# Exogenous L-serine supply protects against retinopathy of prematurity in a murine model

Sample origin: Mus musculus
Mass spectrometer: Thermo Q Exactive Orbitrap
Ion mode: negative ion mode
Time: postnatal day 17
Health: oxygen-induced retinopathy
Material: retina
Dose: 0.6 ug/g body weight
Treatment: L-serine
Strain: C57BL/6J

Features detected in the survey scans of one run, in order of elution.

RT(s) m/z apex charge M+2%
1322 466.7599 5.1e4 - -
1322 262.8825 3.5e4 - -
1322 316.8449 2.7e4 - -
1322 222.9225 2.1e4 - -
1322 572.7246 2.0e4 - -
1322 78.3854 2.0e4 - -
1322 134.0429 1.4e4 - -
1322 522.7265 1.3e4 - -
1324 206.9160 5.9e4 - -
1324 440.8011 4.6e4 1 -
1324 426.8061 4.1e4 - -
1324 490.7787 4.0e4 - -
1324 328.8545 3.3e4 - -
1324 379.8325 3.2e4 - -
1324 286.8953 3.0e4 - -
1324 586.7007 2.9e4 - -
1324 161.9560 2.6e4 - -
1324 506.7526 2.3e4 - -
1324 156.9416 2.2e4 - -
1324 782.6553 2.1e4 - -
1324 626.6929 2.0e4 - -
1324 221.9528 1.9e4 - -
1324 534.7687 1.7e4 - -
1324 100.0002 1.6e4 - -
1324 68.0129 1.5e4 - -
1324 904.5921 1.5e4 - -
1324 78.3846 1.4e4 - -
1324 387.8191 1.3e4 - -
1325 522.8048 9.6e4 - -
1325 594.7454 6.7e4 - -
1325 327.8537 6.2e4 - -
1325 440.8590 5.9e4 - -
1325 578.7717 5.9e4 - -
1325 644.7428 5.6e4 - -
1325 532.7706 5.5e4 - -
1325 660.7168 5.4e4 - -
1325 424.8274 5.4e4 - -
1325 134.9717 5.2e4 - -
1325 418.8381 4.1e4 - -
1325 610.7189 4.1e4 - -
1325 82.9733 4.0e4 - -
1325 312.9130 3.7e4 - -
1325 355.8714 3.5e4 - -
1325 474.8046 3.1e4 - -
1325 410.8325 2.8e4 - -
1325 408.8534 2.3e4 - -
1325 180.9900 2.1e4 - -
1325 222.9135 2.0e4 - -
1325 88.4896 2.0e4 - -
1325 81.0445 1.9e4 - -
1325 105.0444 1.8e4 - -
1325 368.8473 1.8e4 - -
1325 84.7160 1.8e4 - -
1325 232.9234 1.7e4 - -
1325 872.6454 1.6e4 - -
1325 302.8690 1.5e4 - -
1325 638.7352 1.5e4 - -
1325 458.8312 1.5e4 - -
1325 466.8018 1.4e4 - -
1325 700.7101 1.3e4 - -
1325 684.3220 1.2e4 - -
1327 352.8668 8.7e4 - -
1327 272.9205 7.6e4 - -
1327 516.7969 4.8e4 - -
1327 383.8548 2.9e4 - -
1327 766.6816 2.6e4 - -
1327 391.8417 2.6e4 - -
1327 506.8307 2.1e4 - -
1327 375.8678 2.0e4 - -
1327 204.9662 1.8e4 - -
1327 138.9100 1.8e4 - -
1327 84.7152 1.8e4 - -
1327 134.0443 1.7e4 - -
1327 115.5782 1.5e4 - -
1327 278.9098 1.5e4 - -
1327 134.0457 1.4e4 - -
1327 279.6709 1.2e4 - -
1327 78.3546 1.2e4 - -
1328 202.9512 1.0e5 - -
1328 363.8584 5.6e4 - -
1328 312.8806 3.6e4 - -
1328 145.9821 3.4e4 - -
1328 562.7972 2.9e4 - -
1328 628.7684 2.9e4 - -
1328 183.9332 2.5e4 - -
1328 218.9252 2.5e4 - -
1328 220.8258 2.4e4 - -
1328 78.3859 2.4e4 - -
1328 88.4893 2.0e4 - -
1328 69.9179 1.9e4 - -
1328 221.9548 1.8e4 - -
1328 198.8636 1.8e4 - -
1328 302.8892 1.7e4 - -
1328 100.6822 1.7e4 - -
1328 157.3157 1.5e4 - -
1328 750.7069 1.5e4 - -
1328 654.7088 1.5e4 - -
1328 115.5788 1.3e4 - -
1329 450.7862 8.0e4 - -
1329 570.7268 7.9e4 - -
1329 311.8797 6.9e4 - -
1329 159.0080 6.3e4 - -
1329 371.8454 6.1e4 1 -
1329 351.8724 4.6e4 - -
1329 367.8464 4.4e4 - -
1329 676.6907 3.5e4 - -
1329 417.8440 3.3e4 - -
1329 388.8506 3.2e4 - -
1329 306.8665 3.2e4 - -
1329 556.7503 3.1e4 - -
1329 372.8766 2.3e4 - -
1329 500.8227 2.1e4 - -
1329 352.8732 2.1e4 - -
1329 540.7767 2.0e4 - -
1329 84.7153 2.0e4 - -
1329 485.7965 1.7e4 - -
1329 290.8925 1.6e4 - -
1329 596.7434 1.6e4 - -
1329 798.6286 1.6e4 - -
1329 100.6814 1.6e4 - -
1329 473.8105 1.6e4 - -
1329 489.9552 1.3e4 - -
1330 504.7550 8.2e4 - -
1330 261.8820 5.7e4 - -
1330 141.9722 3.9e4 - -
1330 404.8244 3.0e4 - -
1330 158.9487 2.9e4 - -
1330 125.8989 2.9e4 - -
1330 180.9368 2.9e4 - -
1330 266.9124 2.5e4 - -
1330 244.9730 2.3e4 - -
1330 196.9640 2.2e4 - -
1330 178.9755 2.2e4 - -
1330 449.7917 2.1e4 - -
1330 493.7832 1.8e4 - -
1330 125.8976 1.7e4 - -
1330 101.0024 1.4e4 - -
1330 888.6187 1.4e4 - -
1330 260.9539 1.3e4 - -
1330 264.8747 1.3e4 - -
1330 188.9844 1.2e4 - -
1330 462.3138 1.2e4 - -
1330 489.7847 1.2e4 - -
1332 184.9280 7.0e4 - -
1332 400.7885 4.8e4 - -
1332 204.9643 3.7e4 - -
1332 222.8900 3.5e4 - -
1332 548.7449 3.3e4 - -
1332 442.7801 3.0e4 - -
1332 692.6649 2.4e4 - -
1332 204.8598 2.1e4 - -
1332 122.9905 1.9e4 - -
1332 138.9693 1.9e4 - -
1332 216.9145 1.8e4 - -
1332 162.9217 1.7e4 - -
1332 399.8284 1.6e4 - -
1332 161.9512 1.5e4 - -
1332 346.8203 1.3e4 - -
1332 157.3145 1.3e4 - -
1332 178.8901 1.3e4 - -
1332 119.0003 1.3e4 - -
1332 501.7701 1.3e4 - -
1333 140.9443 1.7e4 - -
1333 238.8874 1.3e4 - -
1333 112.9608 1.2e4 - -
1334 188.9642 1.6e4 - -
1334 150.9455 1.6e4 - -
1335 282.8864 3.5e4 - -
1335 416.7627 1.5e4 - -
1335 564.7184 1.3e4 - -
1335 108.0189 1.2e4 - -
1335 152.9557 1.2e4 - -
1337 360.7963 5.8e4 - -
1337 336.8161 4.1e4 - -
1337 294.8244 3.1e4 - -
1337 374.7720 3.0e4 - -
1337 116.9356 2.4e4 - -
1337 420.7984 2.3e4 - -
1337 94.9628 2.2e4 - -
1337 338.8142 1.5e4 - -
1337 138.9108 1.3e4 - -
1337 280.8486 1.2e4 - -
1337 536.7023 1.2e4 - -
1338 292.8264 1.0e5 - -
1338 414.7643 3.7e4 - -
1338 260.9044 2.5e4 - -
1338 116.9814 2.2e4 - -
1338 220.9457 1.9e4 - -
1338 298.8602 1.7e4 - -
1338 496.7103 1.4e4 - -
1338 202.0720 1.2e4 - -
1340 185.0893 6.4e4 - -
1340 120.0188 2.6e4 - -
1342 201.0632 4.8e4 - -
1343 116.9808 2.8e4 - -
1343 118.9624 1.8e4 - -
1344 185.0893 6.4e4 - -
1344 229.0792 2.4e4 - -
1344 267.0352 1.8e4 - -
1346 245.0532 5.1e4 - -
